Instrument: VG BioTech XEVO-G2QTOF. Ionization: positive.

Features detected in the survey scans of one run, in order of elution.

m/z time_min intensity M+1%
186.960 10.47 3.0e2 -
141.983 10.48 5.3e2 -
140.993 10.48 3.8e2 -
130.051 10.48 3.5e2 -
186.956 10.48 3.9e2 -
141.960 10.48 3.2e2 -
110.522 10.48 2.8e2 -
143.961 10.49 3.4e2 -
279.161 10.49 3.2e2 -
178.991 10.49 2.9e2 -
140.995 10.50 3.6e2 -
154.993 10.50 3.4e2 -
137.964 10.50 2.9e2 -
182.986 10.50 4.4e2 -
126.971 10.51 4.2e2 -
154.970 10.51 3.6e2 -
149.023 10.52 5.5e2 -
149.990 10.52 4.0e2 -
141.958 10.52 3.3e2 -
100.510 10.53 2.9e2 -
112.520 10.54 4.9e2 -
171.150 10.55 4.4e2 -
224.991 10.55 3.2e2 -
153.957 10.55 3.4e2 -
149.987 10.56 3.8e2 -
131.532 10.56 3.5e2 -
186.955 10.56 3.0e2 -
167.998 10.56 2.8e2 -
149.026 10.57 3.7e2 -
112.519 10.57 6.5e2 -
110.521 10.57 2.9e2 -
126.973 10.58 3.3e2 -
154.989 10.58 3.3e2 -
339.158 10.58 2.8e2 -
126.972 10.59 3.4e2 -
141.958 10.59 2.9e2 -
178.993 10.59 2.8e2 -
149.989 10.59 4.8e2 -
178.988 10.60 2.9e2 -
140.996 10.61 4.5e2 -
182.988 10.61 3.1e2 -
149.024 10.61 3.8e2 -
137.965 10.63 2.8e2 -
141.988 10.63 3.2e2 -
126.970 10.64 2.9e2 -
154.967 10.64 5.9e2 -
182.985 10.65 5.3e2 -
143.960 10.65 4.0e2 -
131.534 10.65 3.7e2 -
137.963 10.66 4.7e2 -
182.987 10.66 4.8e2 -
149.988 10.66 3.7e2 -
178.991 10.66 3.2e2 -
126.972 10.67 3.2e2 -
141.960 10.67 3.2e2 -
131.532 10.67 4.5e2 -
140.996 10.67 4.3e2 -
158.962 10.68 3.9e2 -
186.959 10.68 2.9e2 -
141.959 10.69 3.1e2 -
140.995 10.70 3.5e2 -
178.991 10.70 3.0e2 -
141.983 10.71 4.0e2 -
131.532 10.71 3.5e2 -
171.150 10.71 4.6e2 -
131.535 10.72 3.2e2 -
140.995 10.73 2.9e2 -
126.974 10.73 3.0e2 -
111.525 10.73 6.4e2 -
140.997 10.75 3.6e2 -
186.957 10.76 3.0e2 -
149.024 10.76 3.3e2 -
141.985 10.76 2.7e2 -
111.519 10.76 3.6e2 -
126.972 10.77 3.8e2 -
186.959 10.77 2.8e2 -
149.989 10.77 3.3e2 -
156.990 10.78 3.2e2 -
158.960 10.78 4.8e2 -
126.973 10.79 2.9e2 -
149.021 10.79 3.3e2 -
171.150 10.80 4.6e2 -
186.978 10.80 3.3e2 -
182.989 10.80 3.3e2 -
110.521 10.80 2.9e2 -
113.017 10.81 3.9e2 -
111.521 10.81 6.1e2 -
100.510 10.81 2.8e2 -
109.522 10.82 2.8e2 -
131.532 10.83 3.8e2 -
279.094 10.83 3.4e2 -
139.991 10.83 3.7e2 -
284.911 10.83 3.0e2 -
182.984 10.83 3.9e2 -
223.990 10.84 4.1e2 -
141.984 10.84 3.3e2 -
182.959 10.84 3.0e2 -
187.129 10.84 3.0e2 -
182.985 10.84 4.1e2 -
550.437 10.86 5.1e2 -
